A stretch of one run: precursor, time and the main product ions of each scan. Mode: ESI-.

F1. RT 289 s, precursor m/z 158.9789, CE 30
m/z	rel_int
41.3403	0.176
114.9890	0.242
130.9837	1.000
149.3996	0.166

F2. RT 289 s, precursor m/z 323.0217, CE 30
m/z	rel_int
90.8669	1.000
181.0900	0.927
230.8773	0.880
264.2116	0.970

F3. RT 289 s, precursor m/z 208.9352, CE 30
m/z	rel_int
57.2331	0.437
62.7089	0.409
75.4758	0.459
76.9704	0.921
142.6747	0.448
172.5143	0.392
191.0577	1.000

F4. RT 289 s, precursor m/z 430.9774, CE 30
m/z	rel_int
116.9288	1.000
194.9068	0.376
226.9895	0.113
308.9948	0.211

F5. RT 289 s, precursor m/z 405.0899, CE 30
m/z	rel_int
67.0325	0.522
71.9355	0.479
226.9883	1.000
269.0364	0.614

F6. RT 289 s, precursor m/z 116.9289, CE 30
m/z	rel_int
73.0298	0.008
99.9261	0.021
116.9289	1.000

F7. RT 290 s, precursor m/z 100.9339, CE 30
m/z	rel_int
59.0137	0.041
73.0296	0.123
100.9339	1.000

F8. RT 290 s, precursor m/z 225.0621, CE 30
m/z	rel_int
50.9671	0.993
71.0838	1.000
117.8792	0.830
179.0566	0.907

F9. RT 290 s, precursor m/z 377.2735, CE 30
m/z	rel_int
87.0603	0.591
116.9291	1.000
169.1348	0.506
266.7892	0.597

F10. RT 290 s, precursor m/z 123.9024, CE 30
m/z	rel_int
47.1919	0.049
94.0303	0.055
123.9026	1.000

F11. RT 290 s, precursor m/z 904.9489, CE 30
m/z	rel_int
97.9013	1.000
113.5461	0.894
369.3926	0.872

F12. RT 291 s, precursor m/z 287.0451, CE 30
m/z	rel_int
74.9977	0.093
154.9478	1.000
269.2132	0.205

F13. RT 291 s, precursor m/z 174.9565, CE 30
m/z	rel_int
44.9984	0.223
59.0141	0.027
85.0298	0.030
86.0333	0.033
99.9262	0.024
102.0282	0.022
111.0453	0.028
112.0492	0.079
116.9290	0.031
118.9667	0.094
129.0564	0.020
130.0231	0.025
130.0591	0.117
146.9617	1.000
155.9480	0.035
156.9455	0.045
174.9568	0.083

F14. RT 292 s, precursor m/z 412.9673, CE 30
m/z	rel_int
62.0713	0.637
149.0051	0.689
168.9918	1.000
253.0315	0.676

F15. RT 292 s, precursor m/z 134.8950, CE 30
m/z	rel_int
134.0477	0.029
134.8674	0.068
134.8951	1.000
134.9393	0.007
135.0315	0.014
135.0459	0.012

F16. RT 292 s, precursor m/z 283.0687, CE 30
m/z	rel_int
70.0977	0.060
80.9655	1.000
81.0834	0.051

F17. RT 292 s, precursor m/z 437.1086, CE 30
m/z	rel_int
72.9115	0.381
128.7081	0.336
143.7315	0.348
194.7026	0.340
235.5792	0.357
391.2858	1.000

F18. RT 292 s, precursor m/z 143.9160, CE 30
m/z	rel_int
99.9262	1.000
100.9341	0.094
143.9162	0.218

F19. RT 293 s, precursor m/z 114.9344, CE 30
m/z	rel_int
42.0308	0.035
71.0141	0.052
110.1262	0.046
114.9346	1.000

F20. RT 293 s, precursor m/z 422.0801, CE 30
m/z	rel_int
61.9887	0.997
93.8889	0.954
111.0836	0.965
213.0817	1.000

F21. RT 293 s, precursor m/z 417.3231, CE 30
m/z	rel_int
53.6897	0.104
58.1172	0.087
59.7536	0.084
77.0408	0.122
77.0694	0.090
118.6958	0.097
266.4231	0.092
417.3223	1.000

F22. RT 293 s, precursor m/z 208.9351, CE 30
m/z	rel_int
51.1807	0.810
58.5939	1.000
62.8877	0.808
85.6689	0.989

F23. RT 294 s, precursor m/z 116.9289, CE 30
m/z	rel_int
73.0298	0.007
99.9261	0.021
116.9289	1.000

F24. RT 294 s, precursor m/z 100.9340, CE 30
m/z	rel_int
59.0140	0.042
73.0298	0.128
93.1293	0.015
100.9340	1.000

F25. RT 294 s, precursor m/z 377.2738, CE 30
m/z	rel_int
63.3827	0.699
81.8611	0.599
116.9294	1.000
148.8349	0.654

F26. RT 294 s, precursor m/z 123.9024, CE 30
m/z	rel_int
54.2445	0.062
55.4978	0.055
56.3872	0.067
80.7974	0.055
94.0304	0.077
112.5418	0.066
123.9025	1.000

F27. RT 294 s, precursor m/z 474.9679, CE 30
m/z	rel_int
61.6496	0.825
84.3892	0.836
86.9765	0.751
125.3131	1.000
158.3489	0.814

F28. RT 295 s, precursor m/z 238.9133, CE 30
m/z	rel_int
116.9289	0.578
194.9070	1.000

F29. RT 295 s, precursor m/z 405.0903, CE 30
m/z	rel_int
115.1004	0.679
138.1284	0.677
226.9886	0.931
269.0361	1.000

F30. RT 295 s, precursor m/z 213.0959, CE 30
m/z	rel_int
84.9758	0.387
109.0004	0.172
125.8808	0.142
127.1132	0.276
213.0957	1.000

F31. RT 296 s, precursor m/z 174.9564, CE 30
m/z	rel_int
44.9984	0.228
59.0142	0.027
85.0300	0.027
86.0335	0.030
99.9261	0.023
112.0489	0.083
116.9292	0.033
118.9665	0.080
129.0559	0.025
130.0234	0.046
130.0595	0.105
146.0547	0.026
146.9616	1.000
155.9477	0.025
156.9439	0.028
174.9567	0.092

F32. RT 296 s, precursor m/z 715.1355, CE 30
m/z	rel_int
92.2816	0.785
92.5466	0.896
137.8886	0.769
154.4448	0.875
258.3713	0.708
271.5496	0.815
279.2344	0.821
321.1433	1.000

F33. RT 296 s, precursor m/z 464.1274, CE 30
m/z	rel_int
61.9887	1.000
126.9159	0.482
207.8141	0.517
427.1380	0.470

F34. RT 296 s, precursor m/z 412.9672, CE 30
m/z	rel_int
118.9930	0.110
138.9626	0.091
168.9896	1.000
193.0523	0.100
218.9848	0.085
292.7894	0.086

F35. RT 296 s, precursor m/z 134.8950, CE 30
m/z	rel_int
134.0476	0.030
134.8671	0.083
134.8951	1.000
134.9220	0.007
134.9391	0.007
135.0316	0.010
135.0457	0.011

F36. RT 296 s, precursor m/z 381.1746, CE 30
m/z	rel_int
66.2361	0.271
112.0729	0.370
116.9292	1.000
218.4003	0.347
381.1731	0.569

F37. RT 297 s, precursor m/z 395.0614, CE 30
m/z	rel_int
57.3678	0.935
59.8139	1.000
61.5724	0.828
64.9611	0.842
80.4985	0.834
130.6128	0.861
310.9060	0.943

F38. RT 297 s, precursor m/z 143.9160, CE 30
m/z	rel_int
99.9262	1.000
100.9342	0.098
140.0037	0.062
143.9167	0.279

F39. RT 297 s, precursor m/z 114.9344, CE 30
m/z	rel_int
46.0557	0.049
63.0795	0.045
70.0297	0.045
71.0142	0.069
75.8957	0.044
114.9345	1.000

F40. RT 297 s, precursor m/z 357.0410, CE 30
m/z	rel_int
73.8861	0.071
147.8618	0.085
357.0419	1.000

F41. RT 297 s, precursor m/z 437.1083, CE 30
m/z	rel_int
69.2394	0.951
78.4411	0.975
81.0465	0.971
183.9708	1.000
295.0679	0.979

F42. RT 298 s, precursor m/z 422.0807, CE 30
m/z	rel_int
53.8320	0.424
57.0582	0.435
61.9887	1.000
81.1201	0.398
93.1724	0.405
129.6239	0.450
243.1819	0.426

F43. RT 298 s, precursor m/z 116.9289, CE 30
m/z	rel_int
73.0298	0.007
99.9260	0.019
116.9289	1.000

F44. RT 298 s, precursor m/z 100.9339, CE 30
m/z	rel_int
59.0141	0.022
73.0300	0.081
83.9587	0.015
100.9339	1.000

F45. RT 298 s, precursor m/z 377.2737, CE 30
m/z	rel_int
116.9291	1.000
255.0029	0.640
300.3607	0.608
305.8812	0.618

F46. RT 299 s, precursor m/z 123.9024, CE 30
m/z	rel_int
57.0487	0.054
94.0305	0.083
123.9025	1.000

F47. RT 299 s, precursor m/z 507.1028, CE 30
m/z	rel_int
60.0827	0.463
60.0871	0.363
70.1842	0.403
151.5464	0.396
320.6328	0.424
461.0964	1.000

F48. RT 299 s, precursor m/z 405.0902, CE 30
m/z	rel_int
148.8936	0.423
226.9879	0.898
242.0574	0.506
269.0352	1.000
337.2593	0.496

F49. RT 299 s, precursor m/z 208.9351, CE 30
m/z	rel_int
47.7803	0.841
65.1093	0.978
76.7804	0.869
98.1484	0.929
116.6591	1.000

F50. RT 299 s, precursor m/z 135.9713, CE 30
m/z	rel_int
50.0782	0.098
76.0989	0.110
135.9715	1.000

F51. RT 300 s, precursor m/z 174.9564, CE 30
m/z	rel_int
44.9983	0.203
59.0139	0.026
85.0300	0.032
86.0330	0.024
86.0698	0.026
111.0459	0.027
112.0488	0.082
116.9289	0.059
118.9670	0.051
129.0565	0.023
130.0237	0.053
130.0592	0.101
146.9616	1.000
155.9484	0.020
156.9452	0.035
174.9558	0.087

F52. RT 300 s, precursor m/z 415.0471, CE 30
m/z	rel_int
55.4203	0.088
66.7896	0.081
147.4693	0.070
216.3966	0.072
238.3863	0.085
415.0449	1.000

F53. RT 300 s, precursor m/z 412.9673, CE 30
m/z	rel_int
66.0876	0.948
101.2003	0.915
161.6336	0.923
210.8183	1.000
397.7673	0.965

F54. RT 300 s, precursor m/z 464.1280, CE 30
m/z	rel_int
57.6112	0.409
61.9884	1.000
73.1686	0.454
248.0747	0.411

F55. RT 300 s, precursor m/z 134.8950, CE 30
m/z	rel_int
134.0476	0.028
134.8673	0.075
134.8951	1.000
134.9221	0.007
134.9399	0.007
135.0317	0.010
135.0457	0.008

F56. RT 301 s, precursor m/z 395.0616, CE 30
m/z	rel_int
116.9296	1.000
142.0717	0.603
149.0228	0.618
279.1767	0.590
360.8610	0.668

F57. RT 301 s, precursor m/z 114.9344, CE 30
m/z	rel_int
41.1844	0.037
73.8128	0.044
85.2917	0.041
114.9345	1.000

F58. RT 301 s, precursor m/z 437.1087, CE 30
m/z	rel_int
90.9145	1.000
126.0282	0.888
378.9688	0.969
387.1104	0.876

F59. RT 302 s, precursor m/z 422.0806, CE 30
m/z	rel_int
61.9887	1.000
71.5592	0.459
84.5485	0.368
126.4540	0.339
143.1389	0.396

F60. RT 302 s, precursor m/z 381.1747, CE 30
m/z	rel_int
57.5373	0.351
59.2461	0.326
68.6212	0.390
100.9347	0.385
101.2099	0.328
106.3202	0.342
116.9292	0.844
381.1774	1.000

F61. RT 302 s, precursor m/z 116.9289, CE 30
m/z	rel_int
73.0299	0.007
99.9260	0.018
116.9290	1.000

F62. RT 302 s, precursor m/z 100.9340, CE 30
m/z	rel_int
59.0143	0.032
73.0297	0.084
100.9340	1.000

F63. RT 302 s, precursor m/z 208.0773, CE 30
m/z	rel_int
49.0565	0.100
52.3623	0.091
70.7290	0.094
85.3182	0.098
125.5294	0.096
208.0777	1.000

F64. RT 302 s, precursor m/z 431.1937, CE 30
m/z	rel_int
116.9285	0.219
162.9167	0.172
178.9112	0.271
242.2829	0.150
259.1324	0.183
413.1837	0.251
416.4968	0.176
431.1929	1.000

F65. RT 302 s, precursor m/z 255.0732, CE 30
m/z	rel_int
98.0251	1.000
116.9294	0.667
143.1805	0.757
192.8212	0.734
237.8698	0.812

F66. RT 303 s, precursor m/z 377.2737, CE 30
m/z	rel_int
93.9175	0.149
116.9288	1.000
117.9286	0.137
150.8568	0.128
358.8465	0.242
359.8491	0.125

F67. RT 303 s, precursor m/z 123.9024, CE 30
m/z	rel_int
86.0525	0.056
94.0305	0.073
123.9025	1.000

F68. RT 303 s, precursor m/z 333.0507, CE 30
m/z	rel_int
86.0738	0.697
111.0972	0.738
120.9195	0.930
122.9949	0.814
154.9490	1.000
239.0745	0.719

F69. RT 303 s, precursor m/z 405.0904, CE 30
m/z	rel_int
55.5305	0.260
159.4577	0.269
206.6716	0.252
226.9878	0.753
269.0361	1.000
369.4001	0.274

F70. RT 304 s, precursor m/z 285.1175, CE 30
m/z	rel_int
58.0860	0.036
60.0323	0.033
285.1177	1.000

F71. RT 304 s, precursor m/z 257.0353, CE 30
m/z	rel_int
55.1353	0.165
71.8523	0.144
79.9575	1.000
90.7569	0.138
91.6656	0.143
109.5944	0.167
116.9290	0.344
157.6178	0.149

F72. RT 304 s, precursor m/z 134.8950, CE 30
m/z	rel_int
134.0476	0.027
134.8673	0.075
134.8951	1.000
134.9222	0.008
134.9398	0.007
135.0316	0.008
135.0457	0.009

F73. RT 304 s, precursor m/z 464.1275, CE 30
m/z	rel_int
61.9886	1.000
96.8617	0.237
116.9295	0.304
121.0244	0.226

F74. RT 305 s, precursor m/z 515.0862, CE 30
m/z	rel_int
62.0109	0.130
80.3804	0.137
299.3968	0.135
347.0120	1.000
373.6410	0.124
461.1013	0.159

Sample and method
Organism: Staphylococcus xylosus
MS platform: Thermo Orbitrap Exploris 120
Strain: isolate E63
Material: sterilized milk culture
Group: psychrophile
Treatment: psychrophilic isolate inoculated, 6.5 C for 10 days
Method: negative ion mode
This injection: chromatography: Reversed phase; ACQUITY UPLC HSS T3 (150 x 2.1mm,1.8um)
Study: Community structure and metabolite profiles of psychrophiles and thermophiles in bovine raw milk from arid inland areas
